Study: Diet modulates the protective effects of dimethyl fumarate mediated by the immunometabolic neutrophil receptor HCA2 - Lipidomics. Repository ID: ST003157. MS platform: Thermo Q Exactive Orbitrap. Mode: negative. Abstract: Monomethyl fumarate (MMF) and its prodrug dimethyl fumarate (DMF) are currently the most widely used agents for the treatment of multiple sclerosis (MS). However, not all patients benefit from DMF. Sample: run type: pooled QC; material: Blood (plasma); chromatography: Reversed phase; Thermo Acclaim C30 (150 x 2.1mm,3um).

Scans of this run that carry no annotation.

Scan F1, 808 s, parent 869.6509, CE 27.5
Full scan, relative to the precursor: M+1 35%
#m/z|Abund
61.988|100.0
91.977|17.2
142.891|12.7
329.064|13.4
359.295|32.8
360.302|19.8
509.543|16.2
540.273|13.4
660.938|13.5

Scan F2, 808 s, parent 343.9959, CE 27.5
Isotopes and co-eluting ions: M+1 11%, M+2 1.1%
#m/z|Abund
91.975|44.1
111.936|28.3
120.891|25.2
256.015|40.1
282.802|27.1
300.006|100.0

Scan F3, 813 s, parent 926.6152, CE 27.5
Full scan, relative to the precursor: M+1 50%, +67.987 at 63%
#m/z|Abund
91.972|9.5
91.978|11.2
112.987|100.0
146.107|4.0
810.051|4.9

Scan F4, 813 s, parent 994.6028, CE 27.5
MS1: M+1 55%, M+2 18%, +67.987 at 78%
#m/z|Abund
91.974|24.5
112.987|100.0
134.853|6.7
367.796|6.6
616.039|7.5
721.407|8.0
816.604|8.5

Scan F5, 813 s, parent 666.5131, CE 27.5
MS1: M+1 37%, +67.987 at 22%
#m/z|Abund
52.048|7.7
65.029|7.2
78.959|12.5
91.972|18.0
91.978|21.6
122.028|9.1
127.893|8.2
152.997|39.2
182.894|9.5
241.218|100.0
264.189|7.4
288.292|39.8
377.210|21.7
459.525|9.6

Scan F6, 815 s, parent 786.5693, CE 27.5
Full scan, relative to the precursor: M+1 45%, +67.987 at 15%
#m/z|Abund
91.972|10.1
91.977|27.1
201.027|8.1
281.248|100.0
417.927|8.6
565.251|7.9
638.755|8.4

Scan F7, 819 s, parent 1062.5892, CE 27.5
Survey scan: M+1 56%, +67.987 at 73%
#m/z|Abund
91.972|8.6
91.978|14.2
112.987|100.0
180.974|7.1
362.360|6.1
680.101|6.7

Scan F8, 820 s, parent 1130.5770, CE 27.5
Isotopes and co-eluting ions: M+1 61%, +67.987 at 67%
#m/z|Abund
91.977|46.1
112.987|100.0
121.113|8.6
136.863|8.4
180.974|11.0
191.927|8.5
248.964|10.1
349.164|9.5
453.918|8.9
547.748|8.7
739.945|9.7
817.639|10.0
895.396|10.0
940.718|8.4

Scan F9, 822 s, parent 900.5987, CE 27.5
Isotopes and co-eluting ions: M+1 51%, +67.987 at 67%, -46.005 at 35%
#m/z|Abund
91.972|27.4
91.978|26.3
101.022|13.8
112.987|100.0
118.972|14.1
194.901|15.4
360.324|15.8

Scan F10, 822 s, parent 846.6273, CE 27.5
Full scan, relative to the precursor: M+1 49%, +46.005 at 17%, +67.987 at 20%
#m/z|Abund
91.974|33.2
132.031|7.7
160.929|7.7
203.190|8.4
281.249|100.0
285.260|14.6
297.278|24.8
329.248|47.9
401.810|9.0
574.333|8.5
668.073|9.5

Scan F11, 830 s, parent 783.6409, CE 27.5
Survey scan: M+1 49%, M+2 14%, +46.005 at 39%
#m/z|Abund
65.977|6.0
74.015|6.2
78.959|21.4
91.972|19.9
91.978|31.7
97.926|6.3
128.034|6.7
168.044|85.3
783.641|100.0

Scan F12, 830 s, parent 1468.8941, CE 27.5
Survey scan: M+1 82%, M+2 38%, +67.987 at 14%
#m/z|Abund
101.025|13.6
113.026|8.8
116.037|7.4
119.036|6.5
154.052|9.0
158.047|22.0
161.047|5.9
218.067|9.2
262.094|10.0
306.083|100.0
634.619|9.4
958.725|13.2
1161.800|24.0
1468.890|89.9

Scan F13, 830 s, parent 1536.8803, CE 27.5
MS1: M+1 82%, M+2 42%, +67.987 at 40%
#m/z|Abund
112.712|6.9
158.047|10.7
174.305|6.9
174.645|6.7
306.084|77.6
310.055|8.1
328.065|36.2
418.866|7.1
583.288|7.3
634.614|7.7
846.807|7.8
958.717|11.4
1161.784|28.5
1468.883|100.0

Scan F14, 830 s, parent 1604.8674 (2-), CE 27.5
#m/z|Abund
306.083|25.2
328.067|13.5
462.046|7.2
481.415|8.2
775.202|8.8
921.237|7.4
968.343|7.9
1161.802|24.1
1468.892|100.0
1490.860|9.3
1512.857|8.1
1712.355|8.4
2382.477|8.3
2675.362|8.7

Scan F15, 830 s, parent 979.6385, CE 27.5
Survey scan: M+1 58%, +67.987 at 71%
#m/z|Abund
70.912|8.1
91.972|14.6
91.978|18.4
112.987|100.0
177.866|8.0
321.743|8.0
401.989|8.2
407.070|9.4
459.559|9.1
490.888|8.6
711.210|8.1
721.753|8.1
759.738|8.9
783.636|25.9

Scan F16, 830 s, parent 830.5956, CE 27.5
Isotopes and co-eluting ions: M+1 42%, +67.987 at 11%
#m/z|Abund
91.972|20.5
91.978|28.7
110.086|8.0
168.044|17.8
279.233|100.0
283.264|26.9
285.813|9.0
724.154|9.0
770.630|12.9

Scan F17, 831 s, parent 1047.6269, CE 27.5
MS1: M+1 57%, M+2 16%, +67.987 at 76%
#m/z|Abund
91.971|16.7
91.977|55.3
112.987|100.0
142.863|11.2
180.974|15.0
249.081|16.2
922.491|12.5

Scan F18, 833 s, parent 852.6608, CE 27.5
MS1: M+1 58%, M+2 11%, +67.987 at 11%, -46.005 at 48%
#m/z|Abund
72.978|28.1
89.025|64.2
91.972|33.8
91.977|100.0
101.026|45.4
194.049|26.8
319.020|29.1
402.277|33.0
414.406|36.6
491.963|28.1
580.614|32.6
603.387|36.8
644.598|43.7

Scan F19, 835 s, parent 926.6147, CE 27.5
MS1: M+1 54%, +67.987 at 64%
#m/z|Abund
88.957|8.9
91.975|54.8
112.987|100.0
588.236|12.3
657.404|12.5

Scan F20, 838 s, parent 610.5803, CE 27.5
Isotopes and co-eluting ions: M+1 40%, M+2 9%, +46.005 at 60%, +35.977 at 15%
#m/z|Abund
91.978|33.0
267.233|83.3
310.312|27.7
311.296|34.7
354.338|100.0
366.338|66.5
610.584|36.2

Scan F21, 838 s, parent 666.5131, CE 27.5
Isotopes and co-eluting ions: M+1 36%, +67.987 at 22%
#m/z|Abund
78.959|14.2
91.977|20.5
152.997|57.7
228.951|7.1
241.218|100.0
282.087|8.8
288.293|44.9
377.209|18.2
395.222|11.0
529.779|8.3
578.202|8.8
641.912|9.1

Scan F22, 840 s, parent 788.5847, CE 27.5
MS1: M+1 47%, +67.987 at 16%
#m/z|Abund
63.938|5.7
86.089|4.8
91.977|25.1
111.000|4.9
281.249|100.0
281.278|7.5
281.317|6.0

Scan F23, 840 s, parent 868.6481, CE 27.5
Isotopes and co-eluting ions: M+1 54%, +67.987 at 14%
#m/z|Abund
61.076|6.1
91.972|10.4
91.978|19.9
331.264|100.0
476.361|10.6
524.102|8.6
801.393|8.7
808.620|10.6

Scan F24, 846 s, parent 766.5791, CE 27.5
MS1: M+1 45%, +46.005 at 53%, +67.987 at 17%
#m/z|Abund
58.950|10.3
91.976|46.1
303.233|100.0
661.406|11.5

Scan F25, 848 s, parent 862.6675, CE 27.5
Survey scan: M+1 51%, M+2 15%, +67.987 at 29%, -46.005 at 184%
#m/z|Abund
71.014|30.3
71.073|30.7
89.025|57.8
91.973|100.0
119.036|40.8
191.823|31.6
265.961|33.0
327.233|37.4
343.212|30.5
350.707|30.2
410.365|51.3

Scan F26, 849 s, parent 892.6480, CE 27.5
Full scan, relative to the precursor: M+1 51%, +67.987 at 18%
#m/z|Abund
91.975|100.0
198.984|24.0
294.334|20.8
303.234|78.0
327.233|54.7
465.837|23.8
522.394|26.2
722.174|24.6
850.235|25.2

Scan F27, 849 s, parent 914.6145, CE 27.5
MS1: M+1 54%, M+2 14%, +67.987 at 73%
#m/z|Abund
91.974|58.1
112.987|100.0
139.032|11.4
218.748|12.5
331.266|28.7
415.415|13.5
520.283|15.4
846.670|16.2

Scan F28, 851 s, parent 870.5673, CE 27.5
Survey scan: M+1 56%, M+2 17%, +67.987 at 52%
#m/z|Abund
91.974|60.0
94.039|15.3
140.014|16.9
256.844|14.0
283.243|62.6
327.234|100.0
474.340|15.3
492.345|40.0
538.362|15.0
566.901|16.0
568.177|16.2
810.658|25.6

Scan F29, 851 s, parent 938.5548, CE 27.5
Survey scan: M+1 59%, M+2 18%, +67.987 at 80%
#m/z|Abund
91.977|61.8
135.870|14.6
229.149|14.5
283.243|46.4
327.234|100.0
353.418|15.6
394.159|17.3
492.344|30.2
802.573|24.9

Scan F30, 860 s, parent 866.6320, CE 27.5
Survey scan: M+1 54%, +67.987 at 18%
#m/z|Abund
63.968|5.5
91.975|38.5
199.142|7.3
259.244|10.4
303.232|100.0
355.247|8.9
520.376|16.5
649.674|8.0

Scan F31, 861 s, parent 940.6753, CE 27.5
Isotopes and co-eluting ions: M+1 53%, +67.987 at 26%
#m/z|Abund
90.963|14.3
91.973|59.5
91.979|33.8
112.987|100.0
114.117|16.5
336.070|16.4

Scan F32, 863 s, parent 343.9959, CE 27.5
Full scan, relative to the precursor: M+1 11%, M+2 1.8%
#m/z|Abund
55.013|25.0
91.044|28.5
91.974|32.2
103.922|42.1
142.095|28.7
165.951|28.5
168.203|31.7
227.985|39.9
256.017|84.5
300.007|100.0
343.995|78.1

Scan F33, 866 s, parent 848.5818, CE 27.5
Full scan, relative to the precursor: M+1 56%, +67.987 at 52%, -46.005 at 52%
#m/z|Abund
91.975|25.0
168.218|4.9
282.251|7.4
331.265|100.0
387.117|5.3
414.865|5.4
449.207|5.4
466.328|10.3
780.598|14.6

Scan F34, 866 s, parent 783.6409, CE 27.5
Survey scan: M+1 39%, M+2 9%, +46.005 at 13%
#m/z|Abund
78.960|43.3
91.976|77.5
119.048|18.6
168.044|92.5
406.380|17.1
630.574|21.6
783.640|100.0

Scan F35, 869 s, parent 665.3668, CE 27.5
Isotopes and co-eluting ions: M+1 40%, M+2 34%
#m/z|Abund
91.973|100.0
91.979|52.7
108.087|23.8
278.348|20.8
619.360|65.0
621.375|78.4

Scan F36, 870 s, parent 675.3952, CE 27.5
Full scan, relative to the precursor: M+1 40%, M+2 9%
#m/z|Abund
91.975|100.0
163.072|29.7
200.962|30.7
218.807|26.3
240.067|24.8
337.329|29.1
479.763|27.6
529.461|54.1
585.398|44.7

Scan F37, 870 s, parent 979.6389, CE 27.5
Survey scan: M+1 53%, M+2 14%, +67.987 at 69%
#m/z|Abund
71.054|6.6
73.886|6.6
91.975|40.7
112.987|100.0
208.247|7.9
427.446|8.8
506.863|8.5
743.878|8.0
783.632|16.9

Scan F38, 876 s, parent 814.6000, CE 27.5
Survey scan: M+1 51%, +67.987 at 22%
#m/z|Abund
89.025|10.5
91.974|14.2
101.026|9.4
119.036|4.9
141.999|3.5
177.954|3.6
239.906|3.3
279.233|100.0
494.980|4.1
606.585|15.1
726.596|4.1
779.922|4.5

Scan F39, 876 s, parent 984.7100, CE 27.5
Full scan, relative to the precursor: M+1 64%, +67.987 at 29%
#m/z|Abund
91.973|20.8
91.979|21.1
259.243|16.1
283.266|53.7
303.233|100.0
331.268|11.3

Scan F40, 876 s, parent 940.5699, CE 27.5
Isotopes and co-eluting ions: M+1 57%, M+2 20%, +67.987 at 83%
#m/z|Abund
91.973|50.7
91.979|39.1
92.006|15.0
112.987|23.4
228.746|17.6
283.243|54.8
303.233|65.9
327.233|100.0
494.359|48.5
594.587|20.1
644.489|20.1
727.808|26.4
804.595|72.9

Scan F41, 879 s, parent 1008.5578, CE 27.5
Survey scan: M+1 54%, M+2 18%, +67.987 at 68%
#m/z|Abund
75.926|19.8
91.977|100.0
112.987|48.4
140.890|20.9
241.067|18.9
246.007|17.9
327.233|48.0
494.359|26.0
519.792|19.3
804.591|75.1
972.278|21.0

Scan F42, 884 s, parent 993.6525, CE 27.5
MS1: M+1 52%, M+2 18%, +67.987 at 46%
#m/z|Abund
91.972|2.5
91.978|2.5
112.987|100.0
168.044|3.1
180.974|3.4
305.749|1.2
355.185|1.0
516.570|1.2
797.656|16.9

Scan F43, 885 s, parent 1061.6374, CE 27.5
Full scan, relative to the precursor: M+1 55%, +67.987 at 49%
#m/z|Abund
82.079|1.5
91.978|6.1
112.987|100.0
180.974|7.1
248.957|2.2
249.226|1.9
290.303|2.0
797.664|4.4

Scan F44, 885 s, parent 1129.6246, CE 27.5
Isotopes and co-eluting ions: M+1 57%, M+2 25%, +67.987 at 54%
#m/z|Abund
91.976|17.7
112.987|100.0
155.998|3.6
180.974|18.9
219.029|4.2
248.962|8.8
652.640|5.0
779.229|4.1
937.633|4.5
1018.636|4.8
1018.880|5.6

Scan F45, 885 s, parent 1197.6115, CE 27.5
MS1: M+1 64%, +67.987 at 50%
#m/z|Abund
91.976|49.0
112.987|100.0
151.865|9.4
180.975|17.6
260.757|10.8
297.257|11.8
578.895|15.3
782.608|13.0

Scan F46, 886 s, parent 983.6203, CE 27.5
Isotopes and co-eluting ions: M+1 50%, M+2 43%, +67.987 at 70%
#m/z|Abund
84.096|19.0
91.977|100.0
102.958|99.7
137.911|24.4
183.212|24.7
266.085|24.9
298.273|21.6
344.226|20.7
527.695|22.9
614.513|26.4

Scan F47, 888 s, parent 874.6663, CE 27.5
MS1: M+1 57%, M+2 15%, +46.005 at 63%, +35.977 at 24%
#m/z|Abund
61.988|100.0
91.976|21.2
115.040|4.3
168.044|8.7
228.263|4.9
496.076|4.4
740.802|5.4
797.656|14.5

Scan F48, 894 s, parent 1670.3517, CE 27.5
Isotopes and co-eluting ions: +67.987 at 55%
#m/z|Abund
168.044|13.7
370.619|1.3
415.760|1.3
510.706|1.4
569.349|1.4
713.187|1.5
726.577|1.6
797.502|2.4
797.544|1.9
797.655|100.0
797.808|2.9
798.658|79.6
1373.486|1.6
1500.087|1.6

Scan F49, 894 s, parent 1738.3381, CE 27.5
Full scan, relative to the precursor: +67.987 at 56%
#m/z|Abund
168.044|8.4
219.551|4.0
318.877|4.6
366.809|5.0
382.126|5.3
389.580|5.4
400.418|5.0
705.348|6.8
797.655|100.0
798.657|51.5
808.779|5.9
868.587|5.7
1467.409|6.4
1724.987|6.8

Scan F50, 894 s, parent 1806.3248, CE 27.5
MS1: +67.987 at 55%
#m/z|Abund
125.773|4.8
162.967|7.5
204.881|7.1
503.602|10.1
531.418|12.8
651.929|11.7
661.004|11.7
797.654|100.0
798.656|57.8
997.105|11.7

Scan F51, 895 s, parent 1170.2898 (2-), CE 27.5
#m/z|Abund
162.441|35.8
182.942|39.5
797.650|100.0
825.601|58.5
888.496|73.2

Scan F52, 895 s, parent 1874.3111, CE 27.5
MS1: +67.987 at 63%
#m/z|Abund
128.917|13.2
144.590|10.8
206.785|14.9
227.926|13.8
264.490|15.0
500.148|16.9
541.491|18.9
553.146|17.9
616.905|21.2
797.657|100.0
798.653|29.8
866.352|20.8
1198.969|23.9

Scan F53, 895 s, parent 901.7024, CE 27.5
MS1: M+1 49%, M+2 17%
#m/z|Abund
67.088|10.6
73.012|12.8
87.060|9.9
89.025|100.0
91.974|69.2
168.044|15.6
294.099|13.0
352.767|12.7
651.028|14.4
797.663|60.1

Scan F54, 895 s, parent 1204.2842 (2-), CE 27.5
#m/z|Abund
203.058|67.2
204.544|69.0
237.256|60.7
294.019|62.8
331.428|70.6
336.087|64.3
416.421|77.0
752.862|87.0
2216.658|100.0

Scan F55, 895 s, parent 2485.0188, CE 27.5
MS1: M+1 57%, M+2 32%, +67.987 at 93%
#m/z|Abund
177.251|6.1
180.317|7.3
244.350|7.3
261.848|9.1
265.350|8.2
274.450|7.7
459.986|9.1
506.805|20.9
506.888|13.2
797.654|100.0
798.659|49.5
1618.734|17.4

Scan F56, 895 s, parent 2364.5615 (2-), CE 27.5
#m/z|Abund
355.610|10.8
763.596|13.1
1175.807|17.3
1482.906|100.0
1483.920|46.5
1619.161|16.8
2201.099|18.4

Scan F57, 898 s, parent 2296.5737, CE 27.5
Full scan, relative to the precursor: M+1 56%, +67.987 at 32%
#m/z|Abund
164.493|22.6
171.331|22.6
258.885|23.4
306.084|63.8
335.265|25.7
418.509|30.5
535.855|30.6
717.930|36.0
886.683|32.8
1316.469|35.8
1482.895|100.0
1483.919|82.0
1517.946|45.1
1948.505|46.0

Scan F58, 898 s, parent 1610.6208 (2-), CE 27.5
#m/z|Abund
325.138|38.6
327.401|37.5
352.195|38.4
660.149|51.4
730.570|46.5
765.871|48.0
793.833|47.4
797.660|70.5
934.585|48.3
979.823|50.7
1221.339|48.2
1482.910|69.5
1483.912|100.0

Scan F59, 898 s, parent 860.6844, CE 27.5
#m/z|Abund
78.959|4.6
88.967|1.3
91.978|1.7
168.044|11.4
169.048|1.7
170.049|2.3
224.070|1.8
281.249|2.5
283.264|34.1
309.243|2.1
309.280|100.0
508.340|3.4
799.659|2.8
800.663|26.5

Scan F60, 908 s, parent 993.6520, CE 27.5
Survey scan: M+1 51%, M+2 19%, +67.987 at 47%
#m/z|Abund
82.107|6.1
89.932|6.0
91.977|33.9
112.987|100.0
180.975|7.0
291.920|8.0
797.653|20.9
909.950|8.1

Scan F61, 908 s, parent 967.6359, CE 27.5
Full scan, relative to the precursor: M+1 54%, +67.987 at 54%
#m/z|Abund
91.972|4.8
91.978|7.4
112.987|100.0
149.038|1.7
168.043|2.2
180.974|3.8
278.248|2.0
417.471|2.0
771.639|19.1

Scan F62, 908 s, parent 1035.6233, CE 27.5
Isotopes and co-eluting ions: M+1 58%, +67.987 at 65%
#m/z|Abund
91.975|12.2
112.987|100.0
180.974|7.2
314.983|2.9
340.772|3.3
473.898|2.7
568.026|2.9
657.096|3.1
779.986|4.4

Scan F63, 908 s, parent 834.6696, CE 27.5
#m/z|Abund
78.959|2.3
91.972|2.0
91.978|3.4
168.044|7.1
169.048|1.6
170.049|1.4
224.069|1.3
255.234|3.7
283.237|1.5
283.264|100.0
311.297|3.5
508.343|3.1
773.651|2.4
774.648|22.2

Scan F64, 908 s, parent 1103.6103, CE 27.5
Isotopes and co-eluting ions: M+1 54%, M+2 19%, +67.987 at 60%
#m/z|Abund
87.915|4.1
91.975|21.3
112.987|100.0
180.974|15.2
185.036|4.7
201.156|4.2
221.155|18.4
236.106|22.5
237.110|4.5
248.961|8.9
666.442|5.3

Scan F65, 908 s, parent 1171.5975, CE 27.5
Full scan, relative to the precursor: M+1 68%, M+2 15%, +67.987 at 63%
#m/z|Abund
91.972|14.6
91.978|16.0
112.987|100.0
117.937|7.5
180.974|29.8
248.961|24.4

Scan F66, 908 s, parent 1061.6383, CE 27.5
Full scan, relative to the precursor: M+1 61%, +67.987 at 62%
#m/z|Abund
91.975|55.3
112.987|100.0
419.476|10.4
463.734|9.6
664.553|11.8
1046.945|10.6

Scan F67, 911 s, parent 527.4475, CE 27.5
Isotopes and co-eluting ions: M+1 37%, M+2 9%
#m/z|Abund
77.884|0.8
91.973|2.1
91.979|1.7
116.116|0.7
527.447|100.0

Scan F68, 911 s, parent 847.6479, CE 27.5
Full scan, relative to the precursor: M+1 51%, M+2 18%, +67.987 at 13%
#m/z|Abund
91.972|49.0
91.978|100.0
100.079|29.8
102.092|27.2
105.031|26.2
113.888|26.7
138.949|27.6
546.570|35.0
797.649|54.8

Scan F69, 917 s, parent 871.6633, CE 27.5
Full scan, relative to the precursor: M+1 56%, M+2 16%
#m/z|Abund
61.988|100.0
91.972|4.5
91.978|5.2
168.043|3.1
246.054|2.1
542.846|2.5
641.054|2.7

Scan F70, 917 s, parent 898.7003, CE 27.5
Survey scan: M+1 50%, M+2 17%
#m/z|Abund
89.025|100.0
91.973|7.3
91.979|7.4
193.969|4.4
363.046|4.3
457.797|3.9
699.372|5.1
888.484|4.6

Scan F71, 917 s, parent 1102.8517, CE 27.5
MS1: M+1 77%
#m/z|Abund
91.974|59.5
97.995|14.6
109.961|12.2
112.987|16.1
179.018|12.1
221.155|64.9
236.106|100.0
293.177|31.4

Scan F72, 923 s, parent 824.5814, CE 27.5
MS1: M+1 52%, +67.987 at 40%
#m/z|Abund
91.971|6.8
91.978|10.6
162.194|2.9
250.850|3.2
279.233|100.0
494.360|7.7
551.690|4.3
756.592|8.2
817.713|3.4

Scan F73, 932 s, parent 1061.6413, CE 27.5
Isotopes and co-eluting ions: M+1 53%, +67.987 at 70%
#m/z|Abund
91.974|22.7
112.987|100.0
130.075|4.2
180.974|6.8
194.856|3.8
731.232|5.2

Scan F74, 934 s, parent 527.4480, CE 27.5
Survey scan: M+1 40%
#m/z|Abund
257.155|0.5
527.447|100.0

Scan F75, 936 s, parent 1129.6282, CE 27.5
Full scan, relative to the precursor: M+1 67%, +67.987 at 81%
#m/z|Abund
91.977|43.6
112.987|100.0
149.882|8.2
180.974|11.1
248.017|9.0
248.962|10.3
278.998|7.5
296.220|8.0
322.127|8.8
450.319|8.3
574.330|8.6
868.338|9.0
988.634|9.8

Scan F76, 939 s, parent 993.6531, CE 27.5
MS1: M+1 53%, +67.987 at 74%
#m/z|Abund
91.972|31.0
91.979|19.5
92.944|5.8
97.113|6.9
112.987|100.0
189.813|5.7
218.190|6.5
270.308|6.1
285.339|7.2
457.697|7.4
653.488|6.7
797.659|18.6

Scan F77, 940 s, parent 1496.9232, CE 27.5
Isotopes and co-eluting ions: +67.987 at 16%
#m/z|Abund
260.195|11.9
306.084|100.0
424.471|14.4
677.937|13.4
699.695|13.6
1496.916|73.3

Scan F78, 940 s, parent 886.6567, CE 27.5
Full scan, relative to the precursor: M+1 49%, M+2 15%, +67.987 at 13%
#m/z|Abund
91.976|56.2
130.034|10.6
279.233|100.0
292.073|11.3
339.327|45.5
391.886|12.0
461.867|12.7
652.128|11.8

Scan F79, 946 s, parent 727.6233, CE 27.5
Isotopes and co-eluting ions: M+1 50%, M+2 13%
#m/z|Abund
57.034|7.8
59.972|7.9
61.988|100.0
67.888|9.4
91.973|24.4
192.890|9.5
197.822|10.1
261.802|10.2
279.233|24.2
280.236|13.2
367.835|9.7
447.752|9.9
679.382|11.8

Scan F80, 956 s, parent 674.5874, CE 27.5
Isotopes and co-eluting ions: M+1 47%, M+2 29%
#m/z|Abund
83.887|26.1
91.974|100.0
108.912|20.7
160.796|23.2
241.267|23.6
251.086|27.5
404.232|26.2
527.059|25.3
567.246|27.1

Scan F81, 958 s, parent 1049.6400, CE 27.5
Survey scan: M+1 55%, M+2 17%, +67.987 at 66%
#m/z|Abund
88.012|2.0
91.974|12.9
112.987|100.0
134.907|2.4
145.149|2.2
180.974|9.6
221.167|2.1
222.957|2.0
489.879|2.6
785.645|5.0

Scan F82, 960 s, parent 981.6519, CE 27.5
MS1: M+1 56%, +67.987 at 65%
#m/z|Abund
91.976|9.6
112.987|100.0
168.044|2.5
180.974|3.0
364.242|1.7
556.922|1.6
785.652|16.6

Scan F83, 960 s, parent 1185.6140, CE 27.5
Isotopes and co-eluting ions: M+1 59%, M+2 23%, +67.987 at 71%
#m/z|Abund
91.975|30.8
112.987|100.0
180.974|14.9
248.960|18.3
608.229|5.5

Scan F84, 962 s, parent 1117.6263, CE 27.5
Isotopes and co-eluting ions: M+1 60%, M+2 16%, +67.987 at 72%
#m/z|Abund
91.973|14.6
91.979|6.5
103.060|3.1
112.987|100.0
154.847|3.2
158.900|3.5
180.974|20.5
248.961|14.4
308.835|3.1
331.260|2.9
493.505|4.6
682.273|3.6

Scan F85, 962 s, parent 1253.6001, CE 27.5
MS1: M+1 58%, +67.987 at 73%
#m/z|Abund
91.973|34.7
91.979|14.7
112.987|100.0
180.975|30.3
201.115|7.7
248.961|47.5
333.250|9.0
618.604|7.6
692.285|7.7
744.372|9.0
1117.566|8.4
1168.836|9.2

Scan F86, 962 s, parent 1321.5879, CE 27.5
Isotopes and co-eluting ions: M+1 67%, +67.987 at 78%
#m/z|Abund
91.906|13.3
91.974|92.3
112.987|100.0
182.917|14.1
248.961|59.1
303.739|13.5
316.946|16.9
333.096|15.2
585.051|15.9
1278.363|17.7

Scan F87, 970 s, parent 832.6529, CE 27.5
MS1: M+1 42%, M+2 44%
#m/z|Abund
91.973|28.7
281.248|40.7
303.233|100.0
512.219|9.2
528.380|11.5
546.390|10.0

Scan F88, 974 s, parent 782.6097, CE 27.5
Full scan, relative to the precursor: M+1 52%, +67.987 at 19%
#m/z|Abund
74.061|4.9
91.974|21.1
156.041|5.5
268.794|5.5
281.249|17.2
305.249|100.0
380.739|6.3
494.365|11.3
542.190|6.5

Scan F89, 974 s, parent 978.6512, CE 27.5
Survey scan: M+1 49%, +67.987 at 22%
#m/z|Abund
80.055|14.3
86.915|15.7
91.974|100.0
112.987|61.0
115.893|20.3
402.355|17.0
606.860|22.2
704.190|17.8
874.676|20.6

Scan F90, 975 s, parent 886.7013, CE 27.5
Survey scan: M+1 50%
#m/z|Abund
66.968|12.5
89.025|100.0
91.974|47.2
91.979|14.5
92.092|12.4
108.070|13.3
153.187|13.6
217.754|15.4
279.231|28.3
305.070|15.5
401.010|15.7
863.916|15.0

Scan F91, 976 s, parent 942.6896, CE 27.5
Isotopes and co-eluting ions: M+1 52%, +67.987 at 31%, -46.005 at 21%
#m/z|Abund
66.078|11.2
91.973|36.2
91.979|26.0
99.887|12.2
112.987|100.0
192.085|11.6
209.215|11.9
